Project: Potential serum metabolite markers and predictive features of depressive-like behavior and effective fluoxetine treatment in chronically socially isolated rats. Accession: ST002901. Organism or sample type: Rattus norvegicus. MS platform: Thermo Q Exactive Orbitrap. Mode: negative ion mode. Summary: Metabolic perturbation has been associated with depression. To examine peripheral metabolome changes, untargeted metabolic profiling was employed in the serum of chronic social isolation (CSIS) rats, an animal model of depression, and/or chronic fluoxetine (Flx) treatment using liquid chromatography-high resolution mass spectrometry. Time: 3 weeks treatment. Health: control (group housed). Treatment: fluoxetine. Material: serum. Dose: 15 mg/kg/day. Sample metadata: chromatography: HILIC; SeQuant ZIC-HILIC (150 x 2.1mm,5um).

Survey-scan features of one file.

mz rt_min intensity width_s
194.1040 8.48 6.3e6 13
818.5557 8.48 1.4e6 10
778.5609 8.48 1.0e6 13
344.1349 8.48 5.7e5 13
269.0877 8.53 1.6e6 13
91.0043 8.53 1.2e6 50
71.0139 8.53 5.0e5 20
105.0205 8.59 1.5e6 23
242.0521 8.59 8.1e5 33
149.0465 8.59 7.7e5 46
119.0362 8.59 6.9e5 53
112.9870 8.59 6.4e5 20
157.0377 8.64 6.6e7 10
114.0322 8.64 6.4e6 10
135.0312 8.64 4.7e6 26
130.0885 8.64 2.1e6 13
61.9882 8.64 1.8e6 16
97.0052 8.64 1.7e6 10
183.0166 8.64 6.7e5 20
133.0155 8.64 4.9e5 53
89.0250 8.70 4.2e7 33
87.0093 8.70 1.5e6 63
112.0530 8.70 8.3e5 13
272.0889 8.75 2.6e7 13
226.0838 8.75 1.2e7 13
262.0599 8.75 1.0e6 13
112.9870 8.75 7.0e5 23
857.6757 8.86 6.1e5 17
167.0220 8.92 6.6e7 10
203.0833 8.97 3.5e7 13
224.0239 8.97 7.4e6 13
747.5662 8.97 6.2e6 13
256.0941 8.97 3.7e6 10
116.0519 8.97 2.5e6 13
124.0086 8.97 1.5e6 13
302.0992 8.97 1.5e6 10
201.1251 8.97 1.1e6 10
249.0881 8.97 9.5e5 13
383.1459 8.97 9.2e5 10
516.2670 8.97 8.3e5 13
745.5504 8.97 7.4e5 13
300.0393 8.97 6.4e5 20
170.9978 9.03 2.2e6 13
746.4149 9.03 8.1e5 10
181.0726 9.08 3.5e6 10
612.3311 9.08 1.6e6 13
87.0095 9.08 1.2e6 27
614.3472 9.08 6.7e5 13
568.3626 9.14 3.0e7 13
588.3313 9.14 2.6e7 13
63.1534 9.14 1.6e6 10
65.3722 9.14 1.4e6 13
91.0043 9.14 1.4e6 37
508.3406 9.14 1.3e6 13
594.3775 9.14 1.0e6 13
528.3091 9.14 9.8e5 13
592.3619 9.14 9.5e5 13
60.0384 9.14 8.9e5 10
227.0777 9.14 7.6e5 10
564.3311 9.20 2.5e7 13
566.3468 9.20 1.2e7 17
554.3462 9.20 2.7e6 13
558.3333 9.20 2.1e6 20
504.3093 9.20 1.3e6 13
578.3017 9.20 6.3e5 20
506.3247 9.20 5.5e5 13
540.3311 9.25 4.2e7 17
554.3018 9.25 4.8e6 17
480.3094 9.25 4.1e6 13
148.0449 9.25 1.7e6 13
538.3146 9.25 1.2e6 13
90.0284 9.25 1.2e6 13
556.3177 9.25 9.5e5 17
530.3020 9.31 2.1e7 13
135.0311 9.31 2.1e6 13
516.2859 9.31 1.3e6 13
526.3148 9.31 1.0e6 17
710.3658 9.31 4.9e5 13
217.0484 9.36 3.5e6 13
219.0457 9.36 1.3e6 13
502.2703 9.36 1.1e6 13
594.2965 9.36 5.5e5 13
516.3220 9.42 1.0e6 10
158.8476 9.42 8.7e5 20
255.8221 9.42 8.7e5 13
257.8193 9.42 8.1e5 10
197.8086 9.47 1.6e7 16
195.8115 9.47 1.2e7 16
278.0547 9.47 4.4e6 13
201.8028 9.47 1.4e6 20
71.0138 9.47 1.4e6 13
193.8162 9.47 7.2e5 16
92.9287 9.47 5.0e5 20
215.0335 9.53 3.9e8 16
89.0250 9.53 4.7e7 49
225.0619 9.53 3.8e7 13
179.0570 9.53 2.8e7 13
395.0959 9.53 4.5e6 13
161.0465 9.53 3.3e6 16
113.0258 9.53 3.1e6 13
